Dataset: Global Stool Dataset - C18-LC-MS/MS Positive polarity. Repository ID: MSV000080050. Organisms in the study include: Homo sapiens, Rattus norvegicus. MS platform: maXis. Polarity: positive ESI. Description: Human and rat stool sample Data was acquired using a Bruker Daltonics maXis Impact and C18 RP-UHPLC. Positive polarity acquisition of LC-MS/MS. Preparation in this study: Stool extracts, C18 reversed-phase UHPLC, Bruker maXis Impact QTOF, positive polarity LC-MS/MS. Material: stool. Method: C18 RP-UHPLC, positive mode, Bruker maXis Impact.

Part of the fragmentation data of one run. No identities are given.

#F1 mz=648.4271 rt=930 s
- (117.088 8)
- (157.099 10)
- (175.129 12)
- (215.138 8)
- (342.218 10)
- (351.216 14)
- (351.717 10)
- (371.233 9)
- (380.238 12)
- (380.740 7)
- (389.242 25)
- (409.256 21)
- (409.763 10)
- (438.278 18)
- (438.778 13)
- (447.283 19)
- (448.290 7)
- (467.301 15)
- (487.310 8)
- (496.315 14)
- (496.818 10)
- (505.324 19)
- (525.340 9)
- (563.363 20)
- (603.385 10)
- (621.408 18)
- (622.410 11)
- (648.427 1000)

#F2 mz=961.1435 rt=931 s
- (115.068 151)
- (117.093 156)
- (157.116 180)
- (158.957 156)
- (215.159 106)
- (230.081 108)
- (300.110 148)
- (302.201 124)
- (331.202 111)
- (347.174 175)
- (389.247 122)
- (399.041 159)
- (447.285 111)
- (526.153 119)
- (527.307 127)
- (549.878 151)
- (563.388 159)
- (648.756 124)
- (649.080 124)
- (677.410 135)
- (679.457 119)
- (681.459 119)
- (698.248 122)
- (795.560 172)
- (839.034 124)
- (882.081 111)
- (896.502 116)
- (961.151 1000)

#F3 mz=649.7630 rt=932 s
- (505.326 27)
- (648.094 1000)
- (649.770 33)

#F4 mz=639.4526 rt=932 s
- (117.090 386)
- (175.126 365)
- (233.171 356)
- (331.197 231)
- (342.202 226)
- (350.203 226)
- (351.222 538)
- (351.719 308)
- (371.223 251)
- (380.236 401)
- (380.737 223)
- (387.216 213)
- (389.245 815)
- (409.259 1000)
- (438.279 605)
- (438.778 294)
- (447.283 381)
- (448.287 248)
- (467.295 359)
- (496.312 261)
- (503.307 283)
- (505.321 236)
- (525.335 248)
- (525.834 286)
- (545.340 225)
- (583.378 246)
- (603.398 223)
- (612.423 211)

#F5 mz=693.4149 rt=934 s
- (218.922 107)
- (237.013 79)
- (245.151 82)
- (421.213 94)
- (491.090 86)
- (522.326 76)
- (586.749 80)
- (639.685 75)
- (643.159 96)
- (646.531 80)
- (648.093 392)
- (648.209 75)
- (648.422 1000)
- (648.510 78)
- (648.548 76)
- (648.666 80)
- (648.765 586)
- (648.829 135)
- (648.866 86)
- (649.102 467)
- (649.432 194)
- (649.759 137)
- (650.423 76)
- (668.169 76)
- (690.409 96)
- (690.894 131)
- (691.452 80)
- (691.765 78)

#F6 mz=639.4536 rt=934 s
- (175.129 636)
- (186.120 386)
- (215.139 260)
- (293.165 309)
- (313.187 421)
- (322.192 342)
- (331.204 444)
- (371.237 513)
- (372.249 258)
- (380.235 442)
- (380.737 286)
- (389.240 480)
- (409.261 816)
- (409.754 597)
- (410.264 264)
- (438.277 1000)
- (438.786 292)
- (447.282 380)
- (448.292 280)
- (467.297 327)
- (467.806 372)
- (487.304 360)
- (496.311 429)
- (505.326 436)
- (525.335 360)
- (554.361 266)
- (563.357 272)
- (621.411 260)

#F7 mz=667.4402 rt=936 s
- (157.121 109)
- (175.083 118)
- (203.079 108)
- (209.023 92)
- (315.157 99)
- (438.254 134)
- (439.283 93)
- (459.013 120)
- (467.309 106)
- (481.242 95)
- (496.320 97)
- (498.789 116)
- (505.332 95)
- (582.871 95)
- (603.947 118)
- (608.383 92)
- (621.393 111)
- (643.764 122)
- (644.935 93)
- (648.096 1000)
- (648.427 718)
- (648.615 102)
- (648.762 589)
- (648.836 159)
- (648.990 99)
- (649.102 175)
- (650.769 118)
- (655.747 118)

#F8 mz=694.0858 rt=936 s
- (239.138 95)
- (276.045 95)
- (279.128 90)
- (424.278 76)
- (539.811 108)
- (561.466 73)
- (643.593 82)
- (647.917 108)
- (648.090 380)
- (648.143 228)
- (648.422 1000)
- (648.764 748)
- (649.090 290)
- (649.191 86)
- (649.380 84)
- (649.433 182)
- (649.496 108)
- (649.775 68)
- (650.647 68)
- (652.697 90)
- (655.758 81)
- (667.784 98)
- (668.082 92)
- (674.721 82)
- (691.512 73)
- (692.134 84)
- (692.443 86)
- (692.505 70)

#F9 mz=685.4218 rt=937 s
- (109.100 85)
- (202.081 56)
- (221.098 66)
- (300.053 53)
- (313.195 59)
- (390.355 94)
- (429.284 77)
- (447.276 55)
- (497.250 68)
- (507.215 58)
- (534.821 62)
- (560.836 82)
- (586.348 60)
- (587.824 61)
- (618.504 56)
- (642.228 54)
- (642.424 77)
- (648.768 68)
- (656.400 66)
- (659.066 52)
- (679.439 68)
- (680.460 59)
- (682.447 126)
- (682.509 77)
- (682.795 59)
- (683.405 58)
- (683.460 71)
- (685.423 1000)

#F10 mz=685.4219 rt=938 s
- (136.037 111)
- (179.077 88)
- (186.119 105)
- (211.028 91)
- (215.145 152)
- (271.749 105)
- (297.082 100)
- (323.251 88)
- (378.937 105)
- (385.227 109)
- (413.195 91)
- (416.246 102)
- (469.774 137)
- (481.243 104)
- (497.259 116)
- (525.335 127)
- (549.260 100)
- (583.510 93)
- (600.314 123)
- (612.424 130)
- (649.082 111)
- (682.100 100)
- (682.455 248)
- (682.789 207)
- (683.112 220)
- (683.425 130)
- (683.800 123)
- (685.422 1000)

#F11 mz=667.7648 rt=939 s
- (108.088 90)
- (215.146 123)
- (216.135 91)
- (233.167 133)
- (235.162 91)
- (292.155 101)
- (365.131 112)
- (389.256 109)
- (439.271 102)
- (447.276 99)
- (496.798 91)
- (582.382 91)
- (621.399 94)
- (633.293 94)
- (647.979 110)
- (648.094 1000)
- (648.426 637)
- (648.707 122)
- (648.766 312)
- (649.076 168)
- (649.097 127)
- (649.104 119)
- (649.403 91)
- (649.454 95)
- (649.497 117)
- (665.445 113)
- (666.113 99)
- (667.771 409)

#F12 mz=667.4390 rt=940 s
- (115.074 113)
- (117.087 117)
- (174.061 82)
- (175.065 113)
- (244.154 88)
- (330.164 129)
- (372.123 86)
- (380.254 94)
- (408.240 81)
- (441.261 85)
- (447.294 149)
- (495.317 81)
- (505.327 86)
- (524.356 89)
- (561.350 130)
- (563.327 82)
- (627.519 85)
- (631.859 89)
- (647.177 92)
- (647.726 106)
- (648.101 829)
- (648.217 82)
- (648.431 507)
- (648.762 226)
- (649.090 147)
- (664.671 85)
- (665.387 89)
- (667.439 1000)

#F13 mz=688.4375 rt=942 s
- (157.099 128)
- (179.063 153)
- (215.137 134)
- (244.157 115)
- (321.153 101)
- (437.241 99)
- (440.243 95)
- (440.752 109)
- (496.254 97)
- (496.308 95)
- (498.293 130)
- (554.303 97)
- (642.083 191)
- (642.753 113)
- (648.086 222)
- (648.470 108)
- (649.240 135)
- (658.021 104)
- (667.444 295)
- (667.753 248)
- (668.148 108)
- (681.748 118)
- (684.137 120)
- (684.860 108)
- (685.356 101)
- (685.432 134)
- (686.430 125)
- (688.437 1000)

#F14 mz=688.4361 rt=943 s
- (121.024 172)
- (215.163 116)
- (228.778 108)
- (351.229 124)
- (362.210 137)
- (366.177 116)
- (427.286 127)
- (431.256 135)
- (440.247 131)
- (449.289 108)
- (498.769 129)
- (505.337 110)
- (525.997 114)
- (565.053 124)
- (638.809 122)
- (642.784 131)
- (643.066 125)
- (643.130 110)
- (648.092 124)
- (662.087 108)
- (666.762 141)
- (667.399 124)
- (667.442 184)
- (667.782 210)
- (668.105 192)
- (668.787 124)
- (686.120 122)
- (688.440 1000)

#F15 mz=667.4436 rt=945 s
- (233.164 28)
- (244.153 33)
- (291.213 38)
- (331.199 43)
- (351.211 67)
- (351.728 28)
- (387.222 33)
- (409.255 32)
- (409.768 32)
- (429.285 29)
- (438.282 50)
- (445.317 29)
- (447.291 49)
- (466.299 34)
- (467.295 53)
- (495.312 27)
- (496.327 33)
- (505.324 34)
- (554.875 37)
- (643.542 29)
- (648.101 81)
- (648.445 46)
- (648.738 32)
- (648.783 85)
- (662.486 29)
- (665.898 28)
- (667.443 1000)

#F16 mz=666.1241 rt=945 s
- (157.121 490)
- (175.132 349)
- (302.208 337)
- (331.196 356)
- (351.218 337)
- (380.237 540)
- (380.737 460)
- (389.239 468)
- (409.267 471)
- (409.760 318)
- (438.781 586)
- (447.290 1000)
- (466.833 330)
- (467.302 494)
- (496.322 299)
- (525.343 379)
- (563.369 540)
- (564.346 425)
- (583.393 368)
- (621.409 640)
- (640.680 375)
- (648.088 425)
- (660.916 306)

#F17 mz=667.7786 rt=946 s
- (157.102 23)
- (175.131 23)
- (177.125 15)
- (186.117 15)
- (371.236 16)
- (379.716 15)
- (389.252 40)
- (438.272 60)
- (447.288 21)
- (466.284 15)
- (467.301 39)
- (467.810 24)
- (497.321 16)
- (505.335 26)
- (525.348 26)
- (563.368 24)
- (574.377 16)
- (583.395 25)
- (612.908 21)
- (621.402 29)
- (640.594 19)
- (648.096 36)
- (648.416 22)
- (663.182 17)
- (665.830 19)
- (666.255 20)
- (667.779 1000)

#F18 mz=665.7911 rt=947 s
- (175.126 406)
- (322.201 356)
- (331.201 350)
- (351.220 713)
- (380.234 574)
- (380.740 733)
- (389.246 987)
- (390.245 452)
- (409.264 617)
- (409.783 409)
- (438.280 1000)
- (438.785 396)
- (447.280 456)
- (466.793 343)
- (467.302 350)
- (467.803 360)
- (496.323 845)
- (496.816 465)
- (505.320 624)
- (525.346 489)
- (563.374 416)
- (621.399 501)
- (662.748 393)
- (663.378 327)

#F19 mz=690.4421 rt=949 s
- (121.029 138)
- (163.995 140)
- (173.054 157)
- (362.241 140)
- (391.162 134)
- (554.413 202)
- (605.853 122)
- (635.434 136)
- (642.080 155)
- (642.437 208)
- (642.764 159)
- (643.435 134)
- (648.105 153)
- (648.442 210)
- (648.756 140)
- (667.252 124)
- (667.450 740)
- (667.777 979)
- (668.114 501)
- (668.451 305)
- (668.744 161)
- (668.798 144)
- (683.380 134)
- (688.108 936)
- (688.193 124)
- (688.451 1000)
- (688.623 126)
- (688.773 880)

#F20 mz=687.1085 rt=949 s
- (121.027 238)
- (157.117 168)
- (179.063 291)
- (186.117 140)
- (233.171 149)
- (259.089 163)
- (259.179 149)
- (292.160 172)
- (379.217 140)
- (380.244 221)
- (409.243 256)
- (434.217 149)
- (438.286 145)
- (456.838 177)
- (498.765 145)
- (505.316 175)
- (513.302 154)
- (642.100 156)
- (642.745 149)
- (649.075 179)
- (667.439 739)
- (667.777 1000)
- (668.101 294)
- (668.235 224)
- (668.399 147)
- (668.448 151)
- (668.782 142)
- (684.170 158)

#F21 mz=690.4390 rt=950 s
- (141.072 74)
- (271.148 85)
- (291.145 81)
- (313.207 98)
- (411.727 80)
- (582.327 87)
- (622.768 73)
- (623.085 92)
- (642.421 84)
- (643.094 75)
- (643.930 75)
- (648.085 75)
- (652.097 79)
- (665.735 79)
- (666.751 74)
- (667.311 96)
- (667.433 393)
- (667.691 108)
- (667.777 1000)
- (668.122 350)
- (668.443 155)
- (668.759 83)
- (668.787 178)
- (688.113 514)
- (688.194 98)
- (688.442 425)
- (688.535 95)
- (688.772 320)

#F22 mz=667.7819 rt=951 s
- (175.131 12)
- (233.174 12)
- (244.160 8)
- (371.237 12)
- (380.234 15)
- (381.246 9)
- (389.244 16)
- (409.261 22)
- (409.757 8)
- (410.263 8)
- (429.279 8)
- (438.280 22)
- (438.781 11)
- (447.284 17)
- (467.305 20)
- (467.806 10)
- (468.292 12)
- (496.324 11)
- (505.327 19)
- (525.344 10)
- (554.359 10)
- (563.371 18)
- (583.881 13)
- (603.399 9)
- (621.403 13)
- (667.782 1000)

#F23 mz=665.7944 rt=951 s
- (175.130 483)
- (313.193 604)
- (371.230 500)
- (380.240 1000)
- (380.741 550)
- (389.246 985)
- (409.260 809)
- (409.766 828)
- (437.274 483)
- (438.280 987)
- (438.785 474)
- (447.284 928)
- (467.307 583)
- (467.807 681)
- (495.312 398)
- (496.326 550)
- (496.821 585)
- (505.330 778)
- (525.345 583)
- (525.852 437)
- (526.352 498)
- (554.371 478)
- (563.370 717)
- (583.382 576)
- (621.409 867)

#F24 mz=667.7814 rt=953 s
- (117.088 10)
- (175.132 8)
- (215.142 8)
- (313.189 8)
- (331.206 7)
- (342.220 10)
- (351.220 7)
- (380.240 10)
- (380.740 9)
- (389.246 17)
- (409.261 9)
- (409.763 11)
- (438.281 24)
- (438.779 7)
- (447.287 19)
- (467.301 19)
- (496.321 12)
- (496.821 8)
- (505.324 11)
- (525.340 13)
- (525.847 8)
- (563.369 16)
- (564.369 9)
- (621.417 9)
- (667.782 1000)

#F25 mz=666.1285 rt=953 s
- (117.090 319)
- (157.096 277)
- (175.130 433)
- (186.122 279)
- (233.170 373)
- (351.221 319)
- (371.232 433)
- (380.246 862)
- (389.243 659)
- (390.241 270)
- (409.261 706)
- (409.761 307)
- (429.276 328)
- (438.285 636)
- (438.782 316)
- (447.287 921)
- (458.296 263)
- (467.300 482)
- (467.807 281)
- (496.324 858)
- (496.830 413)
- (505.328 1000)
- (554.870 272)
- (563.372 721)
- (621.411 646)

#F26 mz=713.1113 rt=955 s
- (137.104 69)
- (184.970 86)
- (214.110 79)
- (278.142 117)
- (467.299 80)
- (546.347 85)
- (574.370 83)
- (603.381 73)
- (621.731 102)
- (629.741 115)
- (667.453 670)
- (667.595 77)
- (667.781 1000)
- (667.893 93)
- (667.959 76)
- (668.114 678)
- (668.240 77)
- (668.446 646)
- (668.520 74)
- (668.555 70)
- (668.780 153)
- (668.795 90)
- (669.898 71)
- (686.785 70)
- (709.780 71)
- (710.755 93)
- (711.115 92)
- (711.422 270)

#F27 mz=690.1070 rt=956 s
- (426.738 28)
- (508.657 28)
- (618.603 30)
- (648.105 28)
- (667.074 30)
- (667.152 33)
- (667.443 780)
- (667.542 39)
- (667.612 35)
- (667.783 1000)
- (667.908 34)
- (667.988 27)
- (668.117 408)
- (668.242 38)
- (668.310 40)
- (668.453 293)
- (668.776 94)
- (668.791 116)
- (672.106 30)
- (678.243 30)
- (686.139 31)
- (686.487 41)
- (686.816 39)
- (687.120 45)
- (687.332 34)
- (687.791 30)
- (688.109 67)
- (688.435 64)

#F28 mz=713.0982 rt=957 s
- (132.995 102)
- (157.106 116)
- (178.900 102)
- (240.061 89)
- (307.142 89)
- (328.226 121)
- (409.199 93)
- (486.353 89)
- (573.365 105)
- (575.514 107)
- (647.766 98)
- (647.969 95)
- (651.754 123)
- (664.307 103)
- (666.512 137)
- (667.133 133)
- (667.444 850)
- (667.780 1000)
- (668.114 645)
- (668.455 342)
- (668.794 205)
- (668.935 102)
- (669.452 144)
- (669.749 95)
- (687.137 154)
- (709.976 107)
- (711.419 172)
- (711.566 131)

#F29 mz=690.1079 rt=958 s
- (186.126 37)
- (233.169 68)
- (251.065 42)
- (259.141 38)
- (402.237 43)
- (438.267 40)
- (467.299 40)
- (545.071 35)
- (601.016 36)
- (623.810 35)
- (648.252 46)
- (662.228 40)
- (662.270 41)
- (667.448 1000)
- (667.780 990)
- (668.116 805)
- (668.449 379)
- (668.586 41)
- (668.783 55)
- (669.117 60)
- (672.132 40)
- (672.319 50)
- (686.451 94)
- (686.789 47)
- (687.124 43)
- (687.768 41)
- (688.105 45)
- (688.436 104)

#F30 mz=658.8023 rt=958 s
- (117.088 457)
- (157.119 384)
- (175.132 356)
- (186.121 552)
- (322.208 393)
- (331.210 429)
- (342.211 425)
- (351.222 596)
- (351.721 332)
- (380.244 399)
- (389.250 1000)
- (409.264 554)
- (409.765 575)
- (438.285 747)
- (438.791 494)
- (447.289 955)
- (448.294 419)
- (466.297 322)
- (467.303 599)
- (496.324 627)
- (496.833 367)
- (503.305 384)
- (516.324 348)
- (525.346 824)
- (525.845 476)
- (554.363 307)
- (583.394 360)
- (641.438 333)
